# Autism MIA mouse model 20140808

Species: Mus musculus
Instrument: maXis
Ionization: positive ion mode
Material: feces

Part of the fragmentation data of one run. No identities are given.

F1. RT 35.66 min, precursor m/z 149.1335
mz,intensity
50.991,28
94.063,33
105.068,35
105.953,53
105.971,11
123.961,100
133.111,9
133.961,19
134.958,26
149.134,32

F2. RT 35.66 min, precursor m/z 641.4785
mz,intensity
120.066,3
137.070,3
163.068,4
170.112,4
184.070,4
188.055,5
198.153,4
206.159,4
246.285,4
291.186,3
343.220,100
344.226,25
345.222,12
353.230,4
407.298,4
434.077,3
461.205,5
599.265,4
638.353,4
638.444,4
639.404,8
639.491,4

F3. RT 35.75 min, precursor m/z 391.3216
mz,intensity
92.053,72
114.092,63
121.095,63
123.046,75
127.023,99
137.059,100
149.045,77
151.142,63
167.043,60
167.112,63
179.143,67
184.060,65
193.155,67
242.255,75
251.196,72
273.139,71
317.265,63
353.241,73
375.238,68
389.229,68
389.262,69
391.319,92

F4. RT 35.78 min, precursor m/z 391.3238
mz,intensity
123.041,89
125.001,72
149.024,100
155.143,82
161.124,77
163.074,79
166.140,77
175.148,80
243.207,93
247.257,69
329.158,74
330.172,82
343.260,95
345.249,75
347.220,85
356.279,69
365.237,85
371.272,72
373.261,72
373.314,77
388.205,69
389.220,79

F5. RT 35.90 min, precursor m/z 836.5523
mz,intensity
135.112,38
142.048,36
185.826,34
215.181,35
258.155,33
265.274,44
303.231,41
354.302,37
363.309,34
375.292,37
385.226,35
427.356,34
435.222,34
439.303,46
545.342,52
547.351,37
645.375,37
651.534,67
652.526,79
653.535,55
815.376,35
836.542,100

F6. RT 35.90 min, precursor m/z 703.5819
mz,intensity
147.041,16
165.129,17
175.142,21
177.163,16
184.072,100
185.077,22
215.076,15
227.744,16
293.206,20
347.224,18
355.146,18
355.266,18
363.206,15
375.282,14
413.263,40
415.279,15
477.389,17
551.373,14
566.570,15
568.305,17
664.139,15
701.498,36

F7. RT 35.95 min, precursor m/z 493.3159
mz,intensity
71.040,16
93.074,15
98.989,15
129.102,22
134.051,19
138.068,18
173.129,15
181.118,17
194.171,19
207.099,18
215.257,24
264.131,19
305.282,21
333.249,15
427.660,20
460.864,15
477.406,15
479.311,17
482.830,18
490.295,33
491.302,17
493.317,100

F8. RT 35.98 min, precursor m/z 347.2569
mz,intensity
144.090,31
173.095,29
183.117,24
197.110,36
201.111,29
239.142,18
276.134,26
280.233,16
305.149,17
306.885,19
307.153,31
309.174,20
309.273,24
322.178,24
323.100,19
323.207,19
326.810,29
327.259,36
345.168,23
345.211,47
345.329,27
347.254,100

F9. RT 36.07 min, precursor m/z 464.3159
mz,intensity
98.095,69
131.077,61
149.096,59
151.142,72
168.080,58
184.078,98
218.153,89
226.102,57
257.175,57
257.960,65
305.139,61
361.318,69
378.685,58
411.374,100
444.337,58
446.307,90
459.482,64
461.231,57
461.476,90
462.246,59
462.695,60
464.311,93

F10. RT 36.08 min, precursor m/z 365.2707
mz,intensity
104.997,26
123.041,28
135.112,25
227.081,26
227.765,28
249.174,31
252.278,34
255.195,26
260.236,26
272.246,29
277.140,31
284.282,32
294.255,36
305.240,26
338.260,29
345.304,27
346.135,26
347.258,44
348.260,43
357.921,31
362.245,45
363.252,100

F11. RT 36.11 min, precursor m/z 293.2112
mz,intensity
107.084,29
148.124,28
149.130,30
153.134,31
157.103,35
179.098,32
179.146,28
186.135,48
187.151,29
189.878,28
199.140,31
236.175,29
237.190,35
259.217,46
261.222,35
270.164,31
276.141,35
277.211,29
288.932,29
291.199,42
291.292,35
293.208,100

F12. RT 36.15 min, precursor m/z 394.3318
mz,intensity
107.051,22
107.084,27
148.957,24
149.022,26
155.004,28
155.116,27
160.063,26
161.144,27
184.071,23
203.020,23
219.802,31
223.128,23
235.137,26
241.166,27
243.209,26
337.168,24
373.299,25
377.356,23
392.212,23
392.239,24
392.305,28
394.333,100

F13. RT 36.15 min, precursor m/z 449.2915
mz,intensity
71.057,25
123.083,26
136.861,31
137.103,28
147.046,29
149.139,32
165.093,45
207.094,27
253.214,27
266.230,27
279.263,23
291.289,26
337.157,24
368.249,23
372.320,25
381.162,23
416.325,32
446.381,44
447.301,82
447.348,47
447.423,34
449.296,100

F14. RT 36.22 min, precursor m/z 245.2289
mz,intensity
103.052,40
112.011,18
133.102,100
144.114,44
161.130,52
163.027,12
163.088,35
165.164,49
176.140,50
189.172,40
195.086,17
203.137,54
212.141,46
243.184,30

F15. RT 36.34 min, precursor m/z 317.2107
mz,intensity
55.948,52
100.090,48
109.066,49
129.091,57
132.978,51
133.100,47
135.112,54
149.134,49
161.134,92
185.100,62
206.848,52
243.035,51
245.227,100
246.227,47
248.070,47
255.154,59
263.085,61
263.235,57
271.066,48
297.237,51
300.230,54
315.161,47

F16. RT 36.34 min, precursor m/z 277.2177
mz,intensity
53.036,85
97.103,82
107.083,73
147.116,66
151.122,100
159.118,68
171.966,66
185.181,73
186.925,77
193.122,63
197.158,87
206.068,69
212.010,60
223.175,61
237.110,68
245.194,66
245.228,74
253.141,69
259.170,61
263.172,55
263.227,74
275.233,65

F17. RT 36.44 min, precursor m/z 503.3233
mz,intensity
109.103,18
137.066,17
149.125,17
151.140,19
157.116,17
163.082,19
166.091,20
173.137,20
184.954,17
188.123,18
241.086,17
256.162,20
258.158,19
274.268,18
279.153,19
343.223,19
364.330,27
465.349,29
500.339,22
500.392,33
501.200,24
501.353,100

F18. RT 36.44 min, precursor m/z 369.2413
mz,intensity
126.099,30
135.117,28
150.066,28
199.070,20
212.161,21
215.184,20
216.104,27
268.239,28
276.125,21
289.215,28
294.136,25
305.212,23
308.263,20
318.843,28
333.356,27
334.272,21
352.234,22
367.137,30
367.230,36
367.286,22
367.334,20
369.239,100

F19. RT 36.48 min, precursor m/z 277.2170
mz,intensity
93.076,51
95.084,51
115.050,31
125.130,46
131.089,42
145.100,44
147.082,35
159.121,32
171.115,41
177.108,49
198.125,43
212.013,35
217.166,32
219.187,56
221.152,40
224.095,33
235.161,33
237.129,45
275.136,33
275.197,40
275.240,59
277.214,100

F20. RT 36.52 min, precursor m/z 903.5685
mz,intensity
136.064,29
168.057,23
184.070,20
209.168,24
245.182,23
374.220,22
430.267,20
443.198,20
463.356,28
486.332,20
495.383,34
497.329,20
519.341,21
571.361,37
571.442,20
572.370,27
603.616,20
877.962,21
900.636,30
900.792,25
901.606,25
903.575,100

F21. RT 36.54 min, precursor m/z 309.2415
mz,intensity
109.110,31
113.085,29
135.126,24
149.020,29
149.156,30
153.131,19
161.134,19
189.134,26
199.177,36
205.173,19
245.042,23
249.146,25
272.151,22
274.986,21
279.237,24
291.270,27
294.085,31
306.183,21
307.139,35
307.220,23
307.266,31
309.238,100

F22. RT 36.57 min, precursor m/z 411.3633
mz,intensity
107.084,40
111.044,36
121.103,40
123.041,39
135.115,37
149.091,100
163.075,54
165.170,37
177.094,39
186.089,38
193.192,39
207.117,36
212.152,47
341.256,40
343.226,98
362.173,40
373.309,57
391.317,69
393.177,38
393.293,37
395.214,39
409.271,47

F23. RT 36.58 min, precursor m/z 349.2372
mz,intensity
147.037,28
166.920,26
184.073,25
220.174,29
220.865,26
226.115,28
233.165,47
264.295,27
283.204,26
289.209,32
313.093,26
313.163,27
315.232,31
317.219,36
326.318,25
331.257,27
333.254,28
337.351,31
343.654,31
347.221,45
347.256,80
349.234,100

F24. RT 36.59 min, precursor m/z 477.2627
mz,intensity
165.092,32
165.180,15
173.085,19
188.151,15
205.123,19
207.100,15
217.184,15
226.058,20
232.225,15
253.265,15
308.297,37
310.148,15
343.219,24
392.326,16
445.369,16
457.328,21
458.170,16
474.309,25
474.413,15
475.319,21
475.501,51
477.260,100

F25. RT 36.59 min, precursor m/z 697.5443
mz,intensity
135.119,23
157.083,22
164.009,22
205.119,20
212.109,22
248.236,22
275.194,24
283.130,26
295.170,21
312.263,21
324.263,21
329.266,21
343.223,40
355.263,21
369.326,21
437.253,23
635.301,21
651.248,22
675.388,22
694.130,23
695.498,44
697.542,100

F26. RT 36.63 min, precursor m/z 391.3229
mz,intensity
122.108,58
123.046,85
136.073,51
145.099,52
149.020,100
149.042,70
157.104,56
163.087,72
164.078,60
187.151,57
217.049,54
225.042,57
238.076,73
289.212,54
323.765,63
335.232,52
371.269,56
373.268,57
374.414,69
376.209,56
389.262,98
391.327,68

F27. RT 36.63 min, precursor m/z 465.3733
mz,intensity
149.097,36
151.047,13
155.024,15
175.134,13
198.221,13
241.120,13
244.215,14
273.975,18
303.700,17
323.211,13
327.109,13
334.235,14
338.308,13
411.355,35
412.360,20
433.299,15
437.977,15
445.367,13
463.282,35
463.342,32
463.779,56
465.370,100

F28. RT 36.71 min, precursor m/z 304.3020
mz,intensity
55.917,18
93.992,17
105.083,31
109.099,28
124.078,25
125.932,22
137.012,10
168.060,23
175.036,21
203.178,18
212.129,4
212.228,12
216.156,18
271.148,23
272.085,20
282.204,17
284.279,24
285.279,19
299.790,15
302.267,20
302.326,15
304.305,100

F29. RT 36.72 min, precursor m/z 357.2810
mz,intensity
109.105,88
181.126,88
199.994,88
211.049,70
236.007,68
253.110,100
257.159,70
264.035,100
265.241,67
269.096,68
311.098,97
316.158,83
319.240,82
331.309,72
332.311,72
337.212,83
338.177,68
339.256,73
354.262,73
354.311,98
354.431,85
355.223,75

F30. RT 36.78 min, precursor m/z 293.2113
mz,intensity
119.151,18
152.112,16
162.995,21
203.096,15
206.043,11
222.950,14
226.959,19
235.122,20
235.180,14
235.247,17
249.143,20
251.152,12
253.031,11
261.215,16
272.141,16
276.158,12
276.231,15
277.210,20
291.133,18
291.156,17
291.200,13
293.210,100
